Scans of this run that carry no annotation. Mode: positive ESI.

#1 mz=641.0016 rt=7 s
(602.0186 100)|(582.0187 42)|(540.0001 33)|(501.9725 27)|(619.9631 26)|(603.0166 26)|(450.8417 23)|(493.7745 22)|(622.0936 21)|(508.7301 21)|(622.0359 20)|(288.9897 19)|(186.9684 19)|(314.9785 19)|(518.1770 19)|(182.9989 17)|(211.1392 17)|(328.9944 17)|(518.0028 17)|(252.9510 16)|(351.4265 16)|(372.8727 16)|(463.8047 16)|(466.5619 16)|(583.0148 16)|(290.0011 16)|(458.9620 16)|(580.4472 16)|(351.9672 15)|(533.4719 15)|(602.0945 15)|(203.9560 15)|(309.9670 15)|(380.0320 15)|(404.4535 15)|(541.0079 15)

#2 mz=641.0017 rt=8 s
(602.0189 100)|(603.0204 32)|(637.9794 25)|(512.9586 24)|(581.9979 24)|(206.9854 23)|(604.0226 21)|(349.0008 19)|(311.9058 18)|(486.9156 18)|(454.0389 17)|(459.9465 17)|(317.9920 17)|(433.9983 17)|(236.8858 16)|(623.9943 16)|(389.8460 16)|(638.9807 16)|(519.7940 16)|(540.0156 16)|(575.9249 16)|(207.9476 16)|(466.8798 16)|(567.0041 16)|(487.7144 15)|(531.6918 15)|(250.0315 15)|(380.8969 15)|(551.7552 15)|(290.9330 15)|(379.9817 15)|(383.2363 14)|(496.4644 14)|(191.9599 14)|(455.9937 14)|(488.3996 14)

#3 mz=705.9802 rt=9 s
(705.9847 100)|(602.0231 58)|(644.0060 37)|(685.9779 25)|(582.0240 23)|(113.9750 19)|(583.0059 17)|(486.7137 17)|(360.9645 16)|(540.0106 16)|(578.2889 16)|(617.9747 16)|(492.3221 15)|(186.0100 15)|(622.0302 14)|(657.9792 14)|(186.1158 13)|(593.9620 13)|(686.9789 13)|(483.0101 13)|(590.5012 13)|(690.0125 13)|(263.9032 12)|(541.7278 12)|(520.0115 12)|(372.9648 12)|(550.6769 12)|(644.0933 12)|(659.9889 12)|(477.9995 11)|(541.5983 11)|(312.1690 11)|(448.8472 11)|(515.9482 11)|(542.1212 11)|(601.2167 11)

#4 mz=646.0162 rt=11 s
(644.0092 100)|(377.2659 12)|(582.0529 11)|(644.3356 8)|(125.9903 8)|(623.9986 8)|(494.0308 8)|(469.1378 8)|(304.9471 7)|(520.8420 7)|(313.1992 7)|(481.8835 7)|(457.4342 7)|(474.0035 7)|(419.3664 7)|(477.2988 7)|(449.9768 6)|(494.7204 6)|(519.3680 6)|(531.6964 6)|(331.1797 6)|(622.0118 6)|(400.3577 6)|(566.1049 6)|(493.1651 5)|(553.0449 5)|(316.8337 5)|(510.1391 5)|(203.1787 5)|(477.0904 5)|(505.8508 5)|(561.9310 4)|(568.9420 4)|(573.1465 4)|(442.9572 4)

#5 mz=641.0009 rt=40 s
(602.0278 100)|(582.0161 47)|(603.0235 30)|(455.9815 25)|(623.8747 23)|(550.8679 21)|(99.0465 21)|(622.0246 21)|(476.0051 20)|(583.9838 18)|(422.9812 17)|(603.0801 17)|(632.1103 17)|(496.0078 17)|(354.9722 17)|(311.9336 16)|(433.4680 16)|(590.8344 16)|(332.9378 16)|(338.0026 16)|(378.0114 16)|(388.4338 15)|(637.9793 15)|(397.1377 15)|(434.9594 15)|(470.5381 15)|(586.3967 15)|(435.9883 14)|(507.7796 14)|(586.5074 14)|(425.0814 14)|(439.8326 14)|(468.4832 14)|(558.0117 14)|(291.9306 14)|(363.9052 14)

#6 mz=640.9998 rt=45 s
(602.0213 100)|(519.0237 32)|(393.9690 30)|(562.0169 29)|(582.0235 28)|(518.0062 27)|(131.0410 21)|(291.0008 20)|(622.0143 20)|(338.9128 19)|(536.7926 19)|(131.0068 18)|(503.0199 18)|(455.9727 18)|(557.4252 18)|(422.9610 17)|(603.0259 17)|(282.0427 17)|(526.4603 17)|(615.9698 17)|(356.1309 17)|(404.8775 16)|(437.4345 16)|(587.9243 16)|(458.0468 16)|(552.8486 16)|(349.1011 16)|(447.8117 16)|(495.4150 16)|(350.9720 15)|(365.7320 15)|(428.8406 15)|(168.0208 15)|(380.2026 15)|(497.7055 15)|(115.9768 14)

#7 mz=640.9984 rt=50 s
(602.0222 100)|(637.9976 24)|(582.0234 23)|(603.0251 22)|(518.5074 20)|(623.0362 18)|(595.6821 17)|(558.7214 17)|(249.9937 16)|(604.0280 16)|(290.9364 15)|(328.0035 15)|(352.0120 15)|(209.0471 14)|(366.9078 14)|(332.9296 14)|(331.9700 13)|(397.8475 13)|(555.8866 13)|(615.0623 13)|(637.9525 13)|(129.0910 13)|(395.9622 13)|(228.9336 12)|(441.9577 12)|(522.0018 12)|(599.8965 12)|(564.8332 12)|(622.0167 12)|(517.9985 11)|(533.8073 11)|(538.0052 11)|(172.9921 11)|(361.0174 11)|(455.9857 11)|(225.9980 11)

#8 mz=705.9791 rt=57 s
(705.9861 100)|(644.0082 48)|(602.0233 38)|(622.0167 27)|(685.9675 18)|(582.0195 15)|(84.0792 15)|(102.0047 15)|(604.1309 13)|(343.2161 13)|(186.1159 12)|(703.9940 12)|(86.9064 12)|(438.3915 12)|(478.7900 12)|(665.8857 12)|(617.9651 11)|(690.0235 11)|(383.9745 11)|(543.9377 11)|(583.0156 11)|(372.9458 10)|(498.0056 10)|(534.2531 10)|(539.9989 10)|(665.9495 10)|(579.0592 10)|(132.9299 9)|(457.9533 9)|(488.4041 9)|(489.2788 9)|(535.8489 9)|(350.9908 9)|(427.9889 9)|(459.9722 9)|(504.8365 9)

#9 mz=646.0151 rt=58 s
(644.0096 100)|(470.4782 11)|(519.8395 10)|(452.5025 9)|(386.9115 9)|(465.9740 9)|(548.0862 9)|(533.0635 8)|(466.0126 8)|(427.8491 8)|(288.8580 8)|(451.8895 7)|(541.1591 7)|(395.0845 7)|(203.9703 7)|(209.0299 7)|(365.9032 7)|(371.0056 7)|(434.2842 7)|(353.0648 7)|(465.1761 7)|(501.8168 7)|(327.0501 7)|(419.0043 6)|(510.7472 6)|(349.0120 6)|(471.9196 6)|(474.8611 6)|(479.1033 6)|(524.8605 6)|(341.2411 6)|(388.8771 6)|(394.0025 6)|(409.9057 6)|(583.0129 6)|(472.9524 6)

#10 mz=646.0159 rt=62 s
(644.0087 100)|(331.0132 11)|(419.8713 10)|(602.0216 10)|(193.0052 9)|(526.1818 9)|(610.9321 9)|(622.0274 9)|(362.9275 8)|(444.1755 8)|(426.8952 8)|(559.1113 7)|(489.9516 7)|(180.0631 7)|(401.9344 7)|(502.8814 7)|(506.7230 7)|(318.0557 6)|(545.7703 6)|(297.0997 6)|(441.1846 6)|(571.8239 6)|(280.0327 6)|(446.8402 6)|(564.7810 6)|(498.8369 6)|(553.9100 6)|(569.9475 6)|(428.9804 6)|(490.8233 6)|(515.1220 6)|(378.0230 5)|(521.9944 5)|(603.0314 5)|(236.8980 5)|(485.9025 5)

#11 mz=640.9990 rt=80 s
(602.0196 100)|(308.9633 17)|(487.3676 16)|(582.0099 15)|(472.0620 14)|(569.0653 14)|(254.9311 13)|(455.9981 13)|(486.2797 13)|(520.0134 13)|(437.3804 13)|(433.2448 12)|(446.7185 12)|(317.9920 12)|(266.9318 11)|(547.0765 11)|(429.8334 11)|(608.8212 11)|(333.2888 11)|(443.4134 11)|(517.4487 11)|(524.6645 11)|(371.2046 10)|(504.4031 10)|(622.0474 10)|(499.9978 10)|(532.0540 10)|(597.4205 10)|(433.9900 10)|(517.9892 10)|(391.9805 9)|(604.0214 9)|(365.3329 9)|(426.3246 9)|(603.0260 9)|(619.9830 9)

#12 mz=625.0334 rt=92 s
(622.0285 100)|(623.0311 33)|(540.0045 15)|(477.9885 6)|(475.9923 6)|(558.0156 5)

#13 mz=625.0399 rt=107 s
(622.0288 100)|(623.0309 36)|(540.0049 14)|(477.9886 6)|(558.0178 5)|(393.9708 5)|(541.0080 4)|(413.9734 4)

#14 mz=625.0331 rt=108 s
(622.0287 100)|(623.0310 39)|(540.0053 14)|(477.9873 9)|(558.0159 6)|(393.9692 5)

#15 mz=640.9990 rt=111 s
(602.0216 100)|(518.0067 13)|(603.0208 13)|(622.0209 11)|(327.9529 10)|(562.0056 9)|(456.7029 9)|(357.9037 9)|(309.0015 9)|(485.9155 8)|(539.9971 8)|(562.9821 8)|(583.0347 8)|(436.8688 8)|(503.1042 8)|(538.9178 8)|(582.0206 8)|(331.9507 8)|(463.9543 7)|(487.2136 7)|(604.4381 7)|(436.9104 7)|(550.9893 7)|(440.4165 7)|(508.8867 7)|(414.9518 7)|(503.4655 7)|(328.1942 7)|(624.9825 7)|(426.0247 7)|(461.7558 7)|(286.9888 6)|(456.9621 6)|(584.9821 6)|(411.4081 6)|(598.1006 6)

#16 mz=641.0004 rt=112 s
(602.0178 100)|(314.9113 29)|(489.3312 29)|(582.0098 28)|(583.0267 28)|(439.9702 26)|(462.8844 26)|(276.9538 25)|(152.9557 25)|(518.0005 24)|(369.8802 23)|(598.9615 23)|(288.9558 22)|(429.9526 22)|(520.0067 20)|(396.0767 20)|(462.7603 20)|(467.1244 20)|(541.0060 19)|(597.9694 19)|(606.1746 18)|(621.0078 18)|(395.9778 18)|(412.1666 18)|(451.7665 18)|(638.6854 18)|(192.9803 17)|(442.9276 17)|(449.4243 17)|(516.7928 17)|(565.7883 17)|(519.7665 17)|(268.9493 16)|(458.9575 16)|(637.9822 16)

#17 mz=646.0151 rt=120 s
(644.0117 100)|(401.8469 15)|(539.3521 12)|(310.9935 11)|(646.0238 9)|(431.8926 9)|(480.0043 9)|(584.9104 8)|(482.4685 8)|(530.7936 8)|(458.5149 7)|(414.1106 7)|(578.9777 7)|(607.8649 7)|(515.8670 7)|(572.2045 7)|(202.9578 7)|(405.8622 7)|(454.9883 7)|(290.8855 6)|(370.8752 6)|(435.8558 6)|(523.3629 6)|(527.7703 6)|(620.4385 6)|(429.9529 6)|(444.8002 6)|(580.2125 6)|(538.2537 6)|(507.0499 6)|(511.8604 6)|(284.8744 5)|(558.7684 5)|(316.9930 5)|(436.9148 5)|(622.0228 5)

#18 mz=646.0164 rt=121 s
(644.0094 100)|(396.6903 13)|(180.9499 11)|(365.1770 9)|(261.8467 9)|(386.9035 9)|(330.9156 9)|(348.9710 9)|(556.8478 8)|(508.5462 8)|(603.0218 8)|(427.8200 8)|(237.0449 8)|(254.9342 8)|(474.5360 8)|(266.9447 7)|(442.7856 7)|(548.2349 7)|(514.8423 7)|(424.9673 7)|(519.3362 7)|(548.3560 7)|(580.9741 7)|(367.9939 7)|(564.7811 7)|(426.6899 7)|(460.9745 7)|(540.7334 7)|(622.0302 7)|(480.7538 6)|(411.4204 6)|(585.7232 6)|(602.0067 6)|(646.0240 6)|(455.9641 6)|(574.1036 6)

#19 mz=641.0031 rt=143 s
(602.0248 100)|(540.0090 21)|(517.9985 20)|(582.0167 19)|(538.0256 18)|(501.9883 15)|(319.1168 14)|(399.8645 14)|(448.8598 14)|(475.0125 13)|(387.1068 12)|(394.4286 12)|(638.0126 12)|(357.3587 11)|(562.0072 11)|(313.8257 11)|(356.9454 11)|(509.4926 11)|(565.9677 11)|(597.9501 11)|(206.9310 11)|(534.7664 11)|(457.0133 11)|(504.9032 11)|(437.0768 10)|(493.1385 10)|(392.9847 10)|(520.0036 10)|(332.2189 10)|(361.9435 10)|(391.9764 10)|(337.2020 9)|(438.0042 9)|(635.9653 9)|(152.0522 9)|(493.2312 9)

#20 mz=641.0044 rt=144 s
(602.0212 100)|(603.0211 19)|(392.8746 15)|(434.0895 13)|(373.9792 12)|(518.0160 12)|(210.9602 11)|(519.3907 11)|(181.1239 11)|(540.0118 11)|(623.0512 11)|(172.0990 10)|(452.0035 10)|(542.9180 10)|(167.9641 10)|(557.9511 10)|(455.9925 10)|(619.9485 10)|(289.9403 10)|(351.9710 10)|(411.9732 10)|(481.8051 10)|(501.0911 10)|(468.7849 10)|(493.9338 10)|(622.0158 10)|(248.9791 9)|(323.2357 9)|(562.0254 9)|(604.0402 9)|(383.0535 9)|(617.9601 9)|(626.9878 9)|(637.9708 9)|(332.8862 8)|(529.6950 8)

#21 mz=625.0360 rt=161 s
(622.0283 100)|(623.0304 37)|(540.0046 14)|(477.9893 7)|(558.0145 5)|(541.0080 5)|(393.9692 4)

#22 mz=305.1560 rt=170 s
(305.1554 100)|(202.9690 15)|(152.9065 13)|(129.1067 11)|(165.0777 10)|(208.9722 10)|(131.0887 10)|(136.9878 10)|(114.9470 10)|(278.0464 10)|(264.8018 10)|(185.0972 9)|(221.9988 9)|(120.0848 9)|(166.0908 9)|(176.8943 9)|(167.0890 8)|(275.0842 8)|(174.0396 8)|(186.9167 8)|(209.8266 8)|(218.9875 8)|(248.0797 8)|(289.1383 8)|(169.9979 8)|(180.9044 8)|(200.9657 8)|(236.9010 8)|(216.9241 8)|(292.9846 8)|(216.1109 8)|(163.1472 8)|(199.8680 8)|(200.0002 8)|(147.0631 7)|(166.9092 7)

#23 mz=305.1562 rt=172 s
(305.1577 100)|(182.9666 13)|(136.9298 12)|(207.0339 11)|(281.9023 11)|(238.8758 10)|(221.9425 10)|(130.8884 10)|(147.1162 10)|(224.9471 10)|(153.0540 10)|(244.9271 10)|(250.9029 10)|(227.0606 9)|(243.0824 9)|(246.1670 9)|(137.9832 9)|(223.0843 9)|(167.0403 9)|(137.0600 8)|(215.8538 8)|(157.0173 8)|(199.0510 8)|(99.0901 8)|(110.0737 8)|(146.9980 8)|(137.0018 8)|(162.9543 8)|(262.9061 8)|(173.0077 8)|(178.0836 8)|(182.8698 8)|(216.9476 8)|(158.9915 7)|(181.0381 7)|(225.1231 7)

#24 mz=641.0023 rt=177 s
(602.0211 100)|(421.2187 62)|(582.0178 22)|(603.0278 20)|(562.0005 20)|(422.2226 16)|(537.4190 13)|(602.1432 12)|(309.9459 11)|(597.9014 11)|(169.1350 11)|(367.4296 11)|(476.0024 11)|(464.1215 11)|(637.9794 10)|(497.2485 10)|(521.9445 10)|(229.1320 10)|(393.9904 10)|(199.1085 10)|(291.9375 9)|(397.9624 9)|(414.9564 9)|(506.3247 9)|(507.4886 9)|(527.9523 9)|(332.2333 9)|(498.5661 9)|(559.3229 9)|(308.9876 9)|(367.0181 9)|(523.1080 9)|(138.0136 9)|(384.3540 9)|(518.0103 9)|(542.0256 8)

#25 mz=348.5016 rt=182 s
(313.9453 100)|(101.0590 72)|(130.0935 72)|(123.0727 68)|(224.9142 67)|(142.9739 62)|(147.0438 62)|(263.9128 61)|(161.0563 60)|(197.0096 59)|(178.0305 58)|(182.0855 58)|(126.1040 57)|(130.0708 57)|(224.0712 56)|(120.9644 55)|(157.0755 55)|(130.0187 54)|(171.1196 54)|(187.8338 53)|(160.0989 52)|(317.1700 52)|(203.0812 51)|(288.1384 51)|(117.9656 50)|(149.0322 50)|(173.1254 50)|(193.0217 50)|(246.9474 50)|(287.9360 50)|(227.9297 48)|(238.9648 48)|(264.0775 47)|(277.1589 47)|(326.1766 47)|(125.0168 46)

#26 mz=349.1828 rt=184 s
(349.1850 100)|(247.9377 13)|(132.0830 9)|(210.9196 9)|(274.9018 9)|(207.1970 7)|(205.9711 7)|(175.1166 7)|(274.9392 7)|(184.0924 7)|(188.9964 7)|(203.9900 7)|(300.1333 7)|(129.1067 6)|(186.0805 6)|(106.0683 6)|(192.8782 6)|(98.9872 6)|(195.0740 6)|(214.0960 6)|(220.8598 6)|(321.8822 6)|(139.0713 6)|(245.0487 6)|(265.1643 6)|(213.0820 6)|(243.1661 6)|(276.8843 6)|(279.0388 6)|(286.8643 6)|(169.9953 6)|(179.1199 6)|(227.1920 6)|(231.0591 6)|(271.1285 6)|(208.7596 5)

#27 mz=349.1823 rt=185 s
(349.1833 100)|(169.0531 15)|(131.9985 13)|(172.0728 12)|(311.0214 12)|(112.9943 11)|(145.0999 11)|(195.0990 11)|(179.9057 10)|(264.8471 10)|(157.0746 10)|(239.9063 10)|(185.0757 9)|(114.9662 9)|(177.0187 9)|(185.9693 9)|(209.9909 9)|(129.0751 9)|(153.0688 9)|(158.9991 9)|(184.9594 9)|(197.1287 9)|(246.9225 9)|(175.0903 9)|(206.1595 9)|(188.1065 9)|(267.0811 9)|(84.0773 8)|(169.1333 8)|(296.8633 8)|(297.0998 8)|(175.0246 8)|(229.0191 8)|(296.9147 8)|(196.8971 8)|(245.9394 8)

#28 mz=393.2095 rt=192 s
(393.2078 100)|(216.0881 37)|(271.9352 19)|(240.0788 14)|(254.9228 14)|(118.9871 14)|(276.0150 14)|(254.2680 13)|(111.9569 13)|(275.1239 13)|(311.9453 13)|(84.0828 13)|(312.1655 13)|(86.0946 12)|(207.1083 12)|(217.8828 12)|(372.9225 12)|(165.0778 12)|(301.1331 12)|(300.1071 11)|(127.0345 11)|(149.0263 11)|(232.9351 11)|(283.1313 11)|(181.0970 11)|(87.0232 11)|(218.0325 11)|(295.0984 11)|(260.1026 11)|(301.0020 10)|(342.0824 10)|(319.9554 10)

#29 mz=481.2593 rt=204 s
(481.2603 100)|(229.0809 10)|(86.0983 9)|(223.1200 9)|(172.0937 9)|(179.9351 9)|(342.3068 8)|(425.2784 8)|(441.0511 8)|(290.1298 7)|(357.2159 7)|(455.9131 7)|(240.1096 7)|(329.2252 7)|(198.0062 7)|(403.2429 7)|(227.9269 7)|(253.1597 7)|(273.0076 7)|(295.1258 7)|(235.0564 6)|(348.4326 6)|(303.9688 6)|(173.0130 6)|(319.1558 6)|(400.9824 6)|(324.9464 6)|(331.2303 6)|(334.2222 6)|(347.1757 6)|(359.3571 6)|(258.9880 6)|(293.0460 6)|(376.3705 6)|(230.1414 6)|(405.2135 6)

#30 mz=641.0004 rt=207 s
(602.0195 100)|(582.0179 23)|(517.0729 18)|(518.0011 18)|(469.1116 17)|(562.0082 15)|(637.9822 15)|(367.3379 15)|(600.9434 15)|(254.0619 14)|(353.9764 14)|(575.2947 14)|(457.9962 14)|(391.1500 14)|(413.1559 13)|(621.7213 13)|(363.3857 13)|(490.9904 13)|(505.5777 13)|(281.0153 12)|(348.9559 12)|(150.0582 12)|(450.2211 12)|(470.4733 12)|(319.9908 12)|(371.8940 12)|(378.1814 12)|(622.0211 12)|(186.1156 12)|(310.9161 12)|(357.2081 12)|(391.9733 12)|(448.9059 12)|(504.7644 12)|(523.5443 12)|(274.9787 11)

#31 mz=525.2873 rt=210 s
(525.2872 100)|(347.1534 10)|(428.0173 9)|(506.2889 9)|(309.0435 9)|(441.8990 8)|(205.9882 8)|(334.9203 8)|(372.3851 8)|(249.0954 8)|(348.1840 8)|(394.1087 8)|(523.3126 8)|(347.0386 7)|(345.0821 7)|(127.0457 7)|(318.3890 7)|(373.1759 7)|(183.0446 7)|(393.1245 7)|(346.8682 7)|(508.1919 7)|(146.0571 7)|(228.0169 7)|(275.0414 7)|(310.1034 7)|(326.9420 7)|(505.0371 7)|(171.1092 6)|(200.9122 6)|(459.9803 6)|(163.0456 6)|(465.0042 6)|(381.1955 6)|(500.1788 6)|(240.0695 6)

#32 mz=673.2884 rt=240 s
(673.2889 100)|(344.1722 78)|(343.1632 36)|(469.2559 32)|(548.2041 19)|(345.1768 15)|(468.2449 9)|(459.3587 6)|(343.2157 6)|(549.2054 6)|(325.1498 5)|(526.5331 5)|(85.0281 5)|(346.1752 5)|(541.2332 5)|(180.1022 5)|(470.2660 5)|(472.5548 5)|(383.1236 5)|(423.2516 5)|(457.1496 5)|(542.5383 5)|(552.2880 5)|(635.7351 5)|(332.9551 5)|(430.5222 4)|(457.5237 4)|(498.0650 4)|(469.1079 4)|(228.1462 4)|(301.0988 4)|(342.9584 4)|(453.4123 4)|(188.0602 4)|(484.9349 4)|(515.9440 4)

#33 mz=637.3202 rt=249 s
(344.1724 100)|(343.1637 47)|(637.3222 29)|(469.2498 28)|(345.1784 22)|(602.0203 18)|(172.0973 16)|(513.2415 14)|(512.2358 13)|(622.0410 12)|(468.2491 10)|(170.9974 10)|(389.6692 9)|(540.3912 9)|(492.8559 8)|(344.3955 8)|(131.0887 8)|(443.3714 8)|(295.0574 8)|(390.1443 8)|(87.0436 8)|(374.4482 8)|(489.9644 7)|(472.8354 7)|(476.9773 7)|(347.1164 7)|(421.9801 7)|(259.0328 7)|(272.1443 7)|(324.0904 7)|(439.4283 7)|(447.7821 7)|(383.0844 7)|(288.9322 7)|(449.1125 7)|(133.0903 7)

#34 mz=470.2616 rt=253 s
(345.1815 100)|(470.2619 62)|(180.1043 32)|(126.0944 31)|(150.0900 23)|(346.1847 23)|(166.0859 22)|(338.1409 18)|(235.1479 18)|(454.8186 17)|(392.8035 16)|(172.0937 16)|(95.0880 15)|(332.1327 15)|(227.0992 15)|(285.1549 14)|(351.9560 14)|(356.3672 14)|(308.0099 14)|(189.1277 14)|(261.0752 14)|(328.9367 14)|(121.0017 14)|(123.1176 14)|(267.0551 14)|(360.9569 14)|(228.9368 13)|(449.8292 13)|(245.1649 13)|(301.1559 13)|(314.1534 13)|(277.0565 13)|(287.9665 13)|(211.1512 12)|(240.1189 12)|(350.0675 12)

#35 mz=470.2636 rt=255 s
(345.1795 100)|(470.2635 50)|(344.1727 24)|(166.0861 19)|(346.1849 16)|(285.1587 10)|(347.1887 8)|(265.0997 7)|(301.1574 7)|(126.0900 7)|(107.0473 7)|(327.1711 7)|(271.1449 6)|(167.0994 6)|(238.1452 6)|(141.0195 6)|(303.1674 6)|(307.1801 5)|(291.8323 5)|(272.1481 5)|(238.0501 5)|(238.1114 5)|(262.1203 5)|(107.0875 5)|(169.0222 5)|(259.8591 5)|(330.0122 5)|(418.8943 5)|(215.1359 5)|(448.9948 5)|(151.0292 5)|(307.1057 5)|(267.9527 5)|(302.9922 5)|(268.1577 5)|(383.0845 5)

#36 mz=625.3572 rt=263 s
(622.0283 100)|(623.0306 33)|(540.0063 12)|(558.0139 6)|(468.2477 6)|(477.9874 5)|(393.9691 4)

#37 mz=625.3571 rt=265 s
(622.0286 100)|(623.0310 32)|(540.0034 14)|(477.9880 7)|(393.9700 5)|(558.0170 4)

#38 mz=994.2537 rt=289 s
(373.2327 100)|(644.0104 56)|(374.2355 22)|(555.1815 9)|(645.0108 8)|(391.2433 8)|(597.5131 7)|(585.3290 7)|(474.4930 7)|(611.6011 7)|(591.5843 6)|(719.3660 6)|(991.3481 6)|(151.0757 6)|(622.0201 6)|(716.9259 5)|(582.5090 5)|(473.5190 5)|(291.0688 5)|(647.1905 5)|(665.1113 5)|(780.1785 5)|(841.8306 5)|(167.1175 5)|(789.7313 5)|(844.9601 5)|(675.1304 5)|(938.9694 5)|(172.0938 5)|(622.3766 5)|(722.9539 5)|(924.3507 5)|(531.7057 4)|(554.0602 4)|(882.1365 4)|(623.7165 4)

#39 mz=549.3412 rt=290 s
(300.1822 100)|(299.1752 48)|(549.3383 29)|(301.1851 25)|(425.2646 14)|(463.2312 10)|(467.2366 10)|(481.2405 9)|(426.2695 9)|(297.1103 7)|(224.9443 7)|(457.3919 7)|(329.0054 7)|(526.4879 7)|(223.0845 7)|(283.0955 7)|(303.1100 7)|(162.1407 7)|(240.1683 7)|(446.1894 7)|(457.9916 7)|(151.0855 6)|(91.0508 6)|(236.1430 6)|(389.0732 6)|(140.9464 6)|(211.1219 6)|(328.8684 6)|(363.0301 6)|(389.2458 6)|(87.0455 6)|(119.0848 6)|(334.2515 6)|(115.9618 6)|(216.9624 6)|(397.2055 6)

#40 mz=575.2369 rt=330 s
(450.1526 100)|(330.0955 58)|(451.1570 40)|(575.2344 24)|(449.2513 21)|(331.0997 11)|(144.1054 11)|(455.1769 11)|(242.0977 9)|(219.0906 9)|(331.2159 9)|(243.0576 8)|(181.0569 8)|(495.9238 8)|(567.3353 8)|(224.9799 8)|(288.1318 8)|(431.2523 8)|(462.3329 8)|(270.0885 8)|(300.2436 8)|(343.1201 8)|(172.0979 8)|(359.0745 8)|(493.1208 8)|(467.2636 7)|(550.6768 7)|(142.9502 7)|(163.0304 7)|(180.1031 7)|(375.2643 7)|(426.1890 7)|(430.2043 7)|(126.0895 7)|(452.1571 7)|(166.0844 7)

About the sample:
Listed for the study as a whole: Homo sapiens, Rattus norvegicus
MS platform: maXis
Preparation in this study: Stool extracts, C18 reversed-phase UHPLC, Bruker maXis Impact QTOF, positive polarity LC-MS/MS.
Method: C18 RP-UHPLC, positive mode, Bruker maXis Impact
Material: stool
Dataset: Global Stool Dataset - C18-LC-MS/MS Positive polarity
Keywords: Stool
